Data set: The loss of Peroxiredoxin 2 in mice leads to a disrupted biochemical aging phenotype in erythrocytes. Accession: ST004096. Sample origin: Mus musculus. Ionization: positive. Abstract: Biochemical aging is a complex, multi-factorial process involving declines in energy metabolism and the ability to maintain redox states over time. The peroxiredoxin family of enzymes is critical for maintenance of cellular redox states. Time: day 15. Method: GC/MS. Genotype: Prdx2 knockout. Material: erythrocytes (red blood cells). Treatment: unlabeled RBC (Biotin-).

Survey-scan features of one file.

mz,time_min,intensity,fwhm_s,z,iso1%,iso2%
204.2,3.31,4.2e5,1,-,-,-
100.1,3.31,3.7e5,2,-,-,-
143.2,3.35,3.8e5,1,-,-,-
72.2,3.37,8.1e5,2,-,-,-
146.1,3.37,7.5e5,1,-,-,-
147.1,3.37,8.9e6,1,1,16,9
188.1,3.37,1.1e6,2,-,-,-
203.2,3.37,9.5e5,1,1,24,13
66.1,3.37,8.9e5,1,-,-,-
114.1,3.37,6.7e5,1,1,16,-
131.1,3.37,4.3e5,1,-,-,-
170.0,3.38,4.6e5,1,-,-,-
58.1,3.39,1.1e7,1,-,-,-
101.1,3.39,8.3e6,1,-,-,-
86.1,3.39,3.9e6,1,1,6,-
56.1,3.39,1.0e6,1,-,-,-
72.0,3.39,2.7e6,2,-,-,-
61.0,3.40,3.6e5,2,-,-,-
73.0,3.41,2.7e7,1,1,11,25
70.0,3.41,2.1e7,1,1,7,-
144.1,3.41,1.2e7,1,1,11,4
159.1,3.41,8.1e6,1,1,14,4
116.1,3.41,5.2e6,1,1,14,3
102.1,3.41,4.2e6,1,1,15,4
69.1,3.41,2.7e6,1,-,-,-
158.1,3.41,2.5e6,1,-,-,-
59.1,3.41,1.7e6,1,-,-,-
143.3,3.41,1.2e6,2,-,-,-
100.1,3.41,1.1e6,3,-,-,-
68.1,3.41,1.0e6,1,-,-,-
142.4,3.41,7.8e5,1,-,-,-
60.1,3.41,5.2e5,1,-,-,-
55.1,3.41,5.0e5,2,-,-,-
115.0,3.41,4.9e5,2,-,-,-
64.7,3.41,4.7e5,2,-,-,-
57.1,3.41,4.5e5,2,-,-,-
131.1,3.41,4.5e5,1,-,-,-
141.7,3.41,3.4e5,1,-,-,-
157.3,3.41,3.3e5,1,-,-,-
54.1,3.41,3.1e5,2,-,-,-
143.0,3.41,4.9e5,2,-,-,-
158.2,3.44,5.7e5,1,-,-,-
129.4,3.44,4.6e5,2,-,-,-
130.1,3.45,4.2e6,1,1,12,5
189.2,3.49,9.7e5,1,-,-,-
99.1,3.49,6.9e5,1,-,-,-
98.3,3.49,3.5e5,2,-,-,-
174.1,3.50,2.1e7,1,1,19,8
100.0,3.50,1.6e7,1,1,10,6
73.0,3.50,1.4e7,1,1,8,-
59.1,3.50,5.1e6,1,1,9,4
86.1,3.50,3.4e6,1,1,12,-
130.1,3.50,1.9e6,1,-,-,-
173.1,3.50,1.8e6,2,-,-,-
117.1,3.50,8.5e5,1,-,-,-
172.2,3.50,6.6e5,1,-,-,-
58.1,3.50,6.5e5,1,-,-,-
131.1,3.50,6.5e5,2,-,-,-
116.1,3.50,5.6e5,1,-,-,-
114.1,3.50,5.3e5,2,-,-,-
79.5,3.50,4.7e5,1,1,9,-
85.1,3.50,4.0e5,3,-,-,-
170.9,3.50,3.4e5,1,-,-,-
115.1,3.50,3.3e5,1,-,-,-
56.1,3.51,1.4e7,1,-,-,-
71.1,3.51,6.1e6,1,-,-,-
113.1,3.51,4.3e6,1,-,-,-
70.1,3.51,2.2e6,2,-,-,-
112.2,3.51,8.7e5,1,-,-,-
54.1,3.51,6.5e5,1,-,-,-
55.1,3.51,5.5e5,2,-,-,-
68.1,3.51,3.4e5,2,-,-,-
163.1,3.53,2.2e6,1,1,18,12
158.3,3.53,7.3e5,1,-,-,-
151.0,3.53,4.3e5,1,1,20,-
178.1,3.53,3.5e5,1,-,-,-
162.3,3.53,3.2e5,1,-,-,-
171.1,3.54,5.9e6,1,1,21,11
170.2,3.54,6.0e5,1,-,-,-
78.1,3.55,4.9e5,1,-,-,-
64.2,3.55,3.4e5,2,-,-,-
157.3,3.55,1.3e6,2,-,-,-
144.1,3.56,6.9e7,1,1,11,4
158.1,3.56,2.1e7,1,1,14,4
72.1,3.56,6.5e6,2,-,-,-
70.1,3.56,4.2e6,1,-,-,-
57.1,3.56,2.0e6,1,-,-,-
56.1,3.56,1.5e6,1,-,-,-
71.1,3.56,1.3e6,1,-,-,-
157.0,3.56,1.3e6,2,-,-,-
156.2,3.56,1.1e6,2,-,-,-
64.6,3.56,8.7e5,1,1,8,-
128.2,3.56,7.8e5,1,-,-,-
116.1,3.56,6.9e5,1,-,-,-
85.1,3.56,4.4e5,1,-,-,-
141.0,3.56,4.3e5,2,-,-,-
115.1,3.56,3.9e5,1,-,-,-
87.1,3.56,3.8e5,1,-,-,-
54.1,3.56,3.8e5,1,-,-,-
68.1,3.56,3.2e5,1,-,-,-
73.0,3.56,7.7e7,1,1,7,3
59.1,3.56,9.3e6,1,1,9,4
102.1,3.56,4.7e6,1,1,9,4
100.1,3.56,3.7e6,1,-,-,-
58.1,3.56,2.1e6,1,-,-,-
98.1,3.56,2.0e6,1,-,-,-
86.1,3.56,2.0e6,1,-,-,-
114.1,3.56,1.5e6,1,-,-,-
101.2,3.56,1.3e6,1,-,-,-
55.1,3.56,1.3e6,1,-,-,-
84.1,3.56,9.1e5,1,-,-,-
69.1,3.56,8.7e5,1,-,-,-
141.2,3.56,8.5e5,2,-,-,-
130.1,3.56,6.2e5,1,-,-,-
99.1,3.56,3.3e5,2,-,-,-
75.0,3.64,8.1e5,4,-,-,-
72.1,3.66,4.9e6,1,-,-,-
87.1,3.66,3.4e6,1,1,5,1
58.1,3.66,2.6e6,1,-,-,-
74.1,3.66,7.3e5,2,-,-,-
86.2,3.66,4.0e5,1,-,-,-
55.1,3.66,3.9e5,2,-,-,-
71.2,3.66,7.4e5,1,-,-,-
73.0,3.67,6.1e6,2,-,-,-
130.1,3.67,4.2e6,1,1,11,5
158.1,3.67,9.3e5,1,1,19,-
59.1,3.67,7.1e5,1,1,9,-
116.1,3.67,3.4e5,1,-,-,-
281.1,3.70,2.4e6,1,1,23,18
265.0,3.70,3.2e5,1,1,25,-
86.1,3.70,6.2e6,1,1,7,-
58.1,3.70,7.3e5,1,-,-,-
85.3,3.70,5.3e5,2,-,-,-
56.1,3.70,4.0e5,1,-,-,-
84.6,3.71,3.3e5,2,-,-,-
280.6,3.71,3.2e5,1,-,-,-
221.1,3.72,3.4e6,1,1,22,15
220.3,3.72,5.3e5,1,-,-,-
263.2,3.72,4.6e5,1,1,28,-
205.1,3.72,3.5e5,1,-,-,-
115.1,3.88,2.0e6,2,1,11,-
100.1,3.88,5.2e5,2,1,12,12
57.1,3.88,1.2e6,2,-,-,-
71.2,3.88,6.5e5,2,-,-,-
182.4,3.88,4.5e5,2,-,-,-
58.1,3.89,1.8e7,2,1,4,-
86.1,3.89,6.7e6,2,1,7,2
72.1,3.89,5.1e6,2,-,-,-
183.1,3.89,2.8e6,1,1,6,2
69.0,3.89,2.7e6,2,-,-,-
56.1,3.89,2.7e6,2,-,-,-
126.0,3.89,2.2e6,2,1,11,-
85.2,3.89,1.4e6,1,-,-,-
169.1,3.89,9.4e5,2,1,15,-
78.0,3.89,8.5e5,2,-,-,-
198.2,3.89,8.2e5,2,1,9,4
70.1,3.89,7.8e5,2,-,-,-
54.1,3.89,3.5e5,2,-,-,-
55.2,3.89,3.6e5,2,-,-,-
281.1,3.91,4.0e5,2,1,23,23
157.2,3.95,4.6e5,1,1,17,6
75.0,3.96,9.3e5,1,-,-,-
129.2,3.96,4.4e5,1,-,-,-
72.1,4.03,3.0e6,1,-,-,-
58.1,4.03,8.5e5,1,-,-,-
126.1,4.03,8.5e5,1,1,12,-
86.1,4.03,7.8e5,1,-,-,-
56.1,4.03,5.5e5,1,-,-,-
71.1,4.04,3.8e5,1,-,-,-
173.1,4.08,3.7e5,2,-,-,-
147.1,4.08,1.8e7,1,1,16,8
262.1,4.08,4.4e6,1,1,24,13
174.1,4.08,4.3e6,1,1,17,10
151.1,4.08,3.4e6,1,1,18,9
100.0,4.08,2.2e6,1,1,11,12
266.2,4.08,1.6e6,1,1,26,11
72.0,4.08,1.5e6,1,-,-,-
131.1,4.08,1.5e6,1,-,-,-
221.2,4.08,1.2e6,1,1,27,15
146.1,4.08,8.9e5,2,-,-,-
133.1,4.08,7.7e5,1,-,-,-
76.1,4.08,4.9e5,1,-,-,-
117.0,4.08,4.8e5,1,-,-,-
224.1,4.08,3.6e5,1,1,17,12
135.1,4.08,3.4e5,1,-,-,-
73.0,4.09,2.4e7,1,1,9,5
77.0,4.09,3.0e6,1,1,8,4
145.7,4.09,1.2e6,1,-,-,-
158.0,4.09,7.5e5,1,1,20,14
168.1,4.09,6.7e5,1,1,20,17
59.1,4.09,6.3e5,1,-,-,-
150.1,4.09,5.4e5,1,-,-,-
71.2,4.09,4.9e5,1,-,-,-
132.1,4.09,4.5e5,1,-,-,-
115.1,4.09,3.8e5,1,-,-,-
207.1,4.16,1.9e6,1,1,17,11
86.1,4.22,1.0e6,1,1,8,-
115.1,4.22,3.4e5,2,-,-,-
72.3,4.28,3.9e5,5,-,-,-
207.1,4.32,1.5e6,1,1,16,13
